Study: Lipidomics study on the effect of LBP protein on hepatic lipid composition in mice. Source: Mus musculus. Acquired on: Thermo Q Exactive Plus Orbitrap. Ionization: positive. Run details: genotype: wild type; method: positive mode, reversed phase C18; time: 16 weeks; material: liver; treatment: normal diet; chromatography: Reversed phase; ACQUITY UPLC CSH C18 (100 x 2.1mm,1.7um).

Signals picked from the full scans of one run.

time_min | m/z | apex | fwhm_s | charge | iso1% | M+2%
18.06 | 413.2677 | 1.5e5 | 15 | - | - | -
18.08 | 1066.9581 | 4.6e5 | 7 | 1 | 85 | -
18.08 | 233.1910 | 1.5e5 | 150 | - | - | -
18.08 | 298.2751 | 1.5e5 | 154 | - | - | -
18.08 | 290.2702 | 1.2e5 | 13 | - | - | -
18.08 | 432.3341 | 1.0e5 | 45 | - | - | -
18.10 | 261.0668 | 1.7e5 | 72 | - | - | -
18.10 | 793.6890 | 1.6e5 | 8 | - | - | -
18.10 | 230.1476 | 7.9e4 | 11 | - | - | -
18.13 | 990.9466 | 9.6e5 | 6 | 1 | 74 | -
18.13 | 1007.6560 | 2.4e5 | 65 | - | - | -
18.13 | 394.3542 | 2.0e5 | 63 | - | - | -
18.13 | 255.1600 | 1.9e5 | 86 | - | - | -
18.13 | 204.1239 | 1.4e5 | 26 | - | - | -
18.13 | 294.2156 | 1.4e5 | 124 | - | - | -
18.13 | 370.3328 | 1.3e5 | 23 | - | - | -
18.13 | 325.2747 | 1.2e5 | 15 | - | - | -
18.13 | 246.2435 | 1.1e5 | 23 | - | - | -
18.13 | 379.0149 | 1.1e5 | 12 | - | - | -
18.13 | 441.3739 | 9.6e4 | 11 | - | - | -
18.13 | 639.5785 | 8.8e4 | 11 | - | - | -
18.13 | 254.2489 | 8.4e4 | 6 | - | - | -
18.15 | 271.2278 | 5.5e5 | 180 | - | - | -
18.15 | 239.1497 | 1.3e5 | 20 | - | - | -
18.15 | 280.1634 | 1.2e5 | 24 | - | - | -
18.15 | 340.2948 | 1.2e5 | 7 | - | - | -
18.15 | 233.2272 | 1.0e5 | 8 | - | - | -
18.15 | 277.1807 | 9.2e4 | 15 | - | - | -
18.17 | 827.7140 | 4.1e5 | 18 | 1 | 50 | -
18.17 | 890.8936 | 2.0e5 | 6 | - | - | -
18.17 | 381.3167 | 1.5e5 | 134 | - | - | -
18.19 | 801.6976 | 1.2e6 | 10 | 1 | 53 | 18
18.19 | 849.7779 | 9.7e5 | 18 | - | - | -
18.19 | 798.7491 | 9.5e5 | 15 | 1 | 17 | -
18.19 | 523.4746 | 2.2e5 | 50 | - | - | -
18.19 | 933.8690 | 1.6e5 | 21 | - | - | -
18.19 | 230.1760 | 1.4e5 | 55 | - | - | -
18.22 | 476.3604 | 1.3e5 | 27 | - | - | -
18.22 | 264.1968 | 1.2e5 | 31 | - | - | -
18.22 | 275.2785 | 1.1e5 | 45 | - | - | -
18.22 | 427.3070 | 9.8e4 | 18 | - | - | -
18.24 | 978.9467 | 7.4e5 | 7 | 1 | 53 | -
18.24 | 663.4570 | 5.9e5 | 157 | - | - | -
18.24 | 871.7189 | 4.0e5 | 18 | - | - | -
18.24 | 824.8473 | 3.8e5 | 18 | - | - | -
18.24 | 1662.4822 | 3.2e5 | 11 | 1 | 142 | -
18.24 | 570.4597 | 2.4e5 | 165 | - | - | -
18.24 | 891.8174 | 2.4e5 | 35 | - | - | -
18.24 | 496.4230 | 2.3e5 | 99 | - | - | -
18.24 | 928.8233 | 2.2e5 | 23 | - | - | -
18.24 | 811.7614 | 1.9e5 | 12 | - | - | -
18.24 | 212.9452 | 1.9e5 | 46 | - | - | -
18.24 | 976.9311 | 1.6e5 | 12 | - | - | -
18.24 | 202.1081 | 1.3e5 | 34 | - | - | -
18.24 | 796.7857 | 1.1e5 | 8 | - | - | -
18.24 | 219.1753 | 9.1e4 | 12 | - | - | -
18.26 | 845.7037 | 1.0e6 | 23 | 1 | 50 | 22
18.26 | 1636.4685 | 6.3e5 | 7 | 1 | 100 | 53
18.26 | 824.6822 | 5.7e5 | 10 | 1 | 48 | -
18.26 | 824.8651 | 5.1e5 | 12 | - | - | -
18.26 | 828.7859 | 4.7e5 | 12 | - | - | -
18.26 | 206.4408 | 4.2e5 | 15 | - | - | -
18.26 | 824.7001 | 3.8e5 | 7 | - | - | -
18.26 | 1667.5094 | 3.0e5 | 16 | - | - | -
18.26 | 206.4470 | 3.0e5 | 14 | - | - | -
18.26 | 914.7067 | 2.7e5 | 8 | - | - | -
18.26 | 887.6874 | 2.6e5 | 8 | - | - | -
18.26 | 680.4836 | 2.2e5 | 31 | - | - | -
18.26 | 897.7177 | 2.0e5 | 31 | - | - | -
18.26 | 1685.5598 | 2.0e5 | 11 | - | - | -
18.26 | 408.3699 | 1.4e5 | 19 | - | - | -
18.26 | 206.6922 | 1.4e5 | 21 | - | - | -
18.26 | 207.4294 | 1.4e5 | 30 | - | - | -
18.26 | 212.9506 | 1.3e5 | 30 | - | - | -
18.26 | 626.5388 | 1.1e5 | 27 | - | - | -
18.26 | 310.3116 | 1.0e5 | 11 | - | - | -
18.26 | 216.1601 | 1.0e5 | 20 | - | - | -
18.29 | 979.6244 | 1.6e5 | 41 | 3 | 247 | -
18.29 | 351.2543 | 1.6e5 | 33 | - | - | -
18.29 | 239.2015 | 1.5e5 | 108 | - | - | -
18.29 | 302.3063 | 1.2e5 | 61 | - | - | -
18.29 | 603.5376 | 1.1e5 | 20 | - | - | -
18.29 | 203.0923 | 1.1e5 | 8 | - | - | -
18.31 | 1659.5435 | 3.8e5 | 11 | - | - | -
18.31 | 253.2536 | 1.7e5 | 152 | - | - | -
18.31 | 469.3541 | 1.5e5 | 19 | - | - | -
18.31 | 251.2378 | 1.1e5 | 18 | - | - | -
18.31 | 213.7054 | 1.1e5 | 7 | - | - | -
18.31 | 1008.6609 | 1.0e5 | 21 | - | - | -
18.31 | 961.9046 | 9.6e4 | 13 | - | - | -
18.31 | 302.1413 | 9.3e4 | 10 | - | - | -
18.33 | 893.8345 | 6.8e5 | 75 | - | - | -
18.33 | 1687.5736 | 5.6e5 | 12 | - | - | -
18.33 | 1718.5400 | 5.1e5 | 35 | - | - | -
18.33 | 853.9042 | 4.3e5 | 10 | - | - | -
18.33 | 258.0986 | 2.7e5 | 100 | - | - | -
18.33 | 516.4281 | 2.4e5 | 152 | - | - | -
18.33 | 852.9283 | 2.1e5 | 14 | - | - | -
18.33 | 852.6814 | 2.0e5 | 22 | - | - | -
18.33 | 357.3013 | 1.8e5 | 145 | - | - | -
18.33 | 295.2643 | 1.7e5 | 162 | - | - | -
18.33 | 1713.5897 | 1.7e5 | 10 | - | - | -
18.33 | 957.8572 | 1.6e5 | 56 | - | - | -
18.33 | 397.3117 | 1.4e5 | 141 | - | - | -
18.33 | 300.2627 | 1.4e5 | 148 | - | - | -
18.33 | 302.2337 | 1.2e5 | 32 | - | - | -
18.33 | 329.0063 | 1.2e5 | 41 | - | - | -
18.35 | 650.7213 | 4.0e5 | 5 | - | - | -
18.35 | 316.2857 | 2.0e5 | 168 | - | - | -
18.35 | 572.4911 | 1.6e5 | 153 | - | - | -
18.35 | 307.2280 | 1.5e5 | 6 | - | - | -
18.35 | 271.1551 | 1.4e5 | 12 | - | - | -
18.35 | 205.1232 | 9.2e4 | 10 | - | - | -
18.38 | 301.5411 | 3.6e5 | 30 | - | - | -
18.38 | 532.4231 | 2.1e5 | 95 | - | - | -
18.38 | 483.3702 | 2.0e5 | 64 | - | - | -
18.38 | 329.3257 | 1.7e5 | 184 | - | - | -
18.38 | 906.2631 | 1.4e5 | 90 | - | - | -
18.38 | 340.2945 | 1.4e5 | 5 | - | - | -
18.38 | 312.2262 | 1.4e5 | 21 | - | - | -
18.38 | 411.3488 | 1.2e5 | 14 | - | - | -
18.38 | 829.6816 | 1.1e5 | 33 | - | - | -
18.38 | 297.1711 | 1.1e5 | 11 | - | - | -
18.38 | 446.3493 | 1.0e5 | 14 | - | - | -
18.38 | 427.3799 | 9.9e4 | 35 | - | - | -
18.40 | 943.7457 | 2.5e5 | 39 | - | - | -
18.40 | 587.5466 | 1.6e5 | 142 | - | - | -
18.40 | 898.7898 | 1.4e5 | 23 | - | - | -
18.40 | 903.7730 | 1.3e5 | 10 | - | - | -
18.40 | 982.2831 | 1.2e5 | 18 | - | - | -
18.40 | 1723.5719 | 9.9e4 | 10 | - | - | -
18.40 | 658.5136 | 9.8e4 | 8 | - | - | -
18.42 | 1749.5945 | 1.4e5 | 16 | - | - | -
18.42 | 615.5782 | 1.3e5 | 118 | - | - | -
18.42 | 290.2699 | 1.0e5 | 12 | - | - | -
18.44 | 217.1960 | 2.2e5 | 169 | - | - | -
18.44 | 205.0868 | 1.7e5 | 79 | - | - | -
18.44 | 385.3382 | 1.4e5 | 27 | - | - | -
18.44 | 254.2488 | 1.3e5 | 19 | - | - | -
18.44 | 221.1911 | 1.2e5 | 23 | - | - | -
18.44 | 544.4597 | 9.1e4 | 12 | - | - | -
18.47 | 249.2223 | 1.7e5 | 89 | - | - | -
18.47 | 219.2116 | 1.6e5 | 151 | - | - | -
18.49 | 337.2749 | 1.8e5 | 155 | - | - | -
18.51 | 824.8477 | 1.3e5 | 10 | - | - | -
18.51 | 269.1392 | 1.1e5 | 15 | - | - | -
18.51 | 213.1494 | 1.1e5 | 93 | - | - | -
18.51 | 272.2312 | 9.7e4 | 59 | - | - | -
18.51 | 283.1763 | 9.6e4 | 19 | - | - | -
18.51 | 453.3602 | 8.5e4 | 11 | - | - | -
18.53 | 273.1343 | 1.1e5 | 127 | - | - | -
18.53 | 642.5699 | 1.1e5 | 23 | - | - | -
18.53 | 294.1248 | 1.0e5 | 25 | - | - | -
18.53 | 467.3751 | 8.1e4 | 8 | - | - | -
18.56 | 255.2329 | 4.3e5 | 168 | - | - | -
18.56 | 279.1964 | 1.4e5 | 84 | - | - | -
18.56 | 399.3486 | 1.3e5 | 133 | - | - | -
18.56 | 503.4156 | 1.2e5 | 27 | - | - | -
18.56 | 280.0727 | 1.1e5 | 70 | - | - | -
18.56 | 584.4761 | 1.1e5 | 31 | - | - | -
18.56 | 310.0098 | 1.0e5 | 19 | - | - | -
18.56 | 588.4770 | 9.0e4 | 10 | - | - | -
18.56 | 207.4295 | 8.6e4 | 20 | - | - | -
18.56 | 245.1757 | 7.7e4 | 12 | - | - | -
18.58 | 1075.0422 | 6.2e5 | 6 | - | - | -
18.58 | 244.1917 | 1.4e5 | 82 | - | - | -
18.58 | 447.3493 | 1.3e5 | 7 | - | - | -
18.58 | 251.2379 | 1.2e5 | 34 | - | - | -
18.58 | 546.4386 | 1.0e5 | 23 | - | - | -
18.58 | 907.2648 | 9.4e4 | 14 | - | - | -
18.58 | 530.4439 | 8.8e4 | 15 | - | - | -
18.60 | 1049.0263 | 1.4e6 | 4 | - | - | -
18.60 | 1051.0340 | 4.1e5 | 4 | - | - | -
18.60 | 512.4180 | 2.5e5 | 163 | - | - | -
18.60 | 933.8690 | 1.2e5 | 56 | - | - | -
18.60 | 260.1504 | 9.1e4 | 17 | - | - | -
18.63 | 385.2961 | 1.6e5 | 164 | - | - | -
18.65 | 282.2802 | 8.0e5 | 166 | - | - | -
18.65 | 404.3023 | 1.2e5 | 44 | - | - | -
18.65 | 681.4874 | 8.8e4 | 10 | - | - | -
18.70 | 1746.5780 | 1.2e5 | 15 | - | - | -
18.70 | 241.1079 | 1.1e5 | 14 | - | - | -
18.70 | 239.1499 | 1.1e5 | 48 | - | - | -
18.70 | 313.2021 | 9.8e4 | 10 | - | - | -
18.70 | 216.1603 | 9.2e4 | 22 | - | - | -
18.70 | 654.5706 | 8.6e4 | 19 | - | - | -
18.70 | 861.7733 | 8.4e4 | 9 | - | - | -
18.72 | 584.5277 | 1.3e5 | 33 | - | - | -
18.72 | 626.5389 | 1.3e5 | 122 | - | - | -
18.72 | 476.3604 | 1.2e5 | 14 | - | - | -
18.72 | 575.5059 | 1.0e5 | 46 | - | - | -
18.74 | 1078.0603 | 6.6e5 | 5 | - | - | -
18.74 | 1103.0722 | 6.3e5 | 5 | 1 | 83 | -
18.74 | 759.2257 | 1.4e5 | 59 | - | - | -
18.74 | 214.2538 | 1.2e5 | 119 | - | - | -
18.74 | 207.1024 | 1.2e5 | 22 | - | - | -
18.74 | 233.2273 | 1.1e5 | 30 | - | - | -
18.74 | 233.1544 | 1.0e5 | 10 | - | - | -
18.76 | 241.2231 | 1.3e5 | 117 | - | - | -
18.76 | 220.0148 | 7.7e4 | 8 | - | - | -
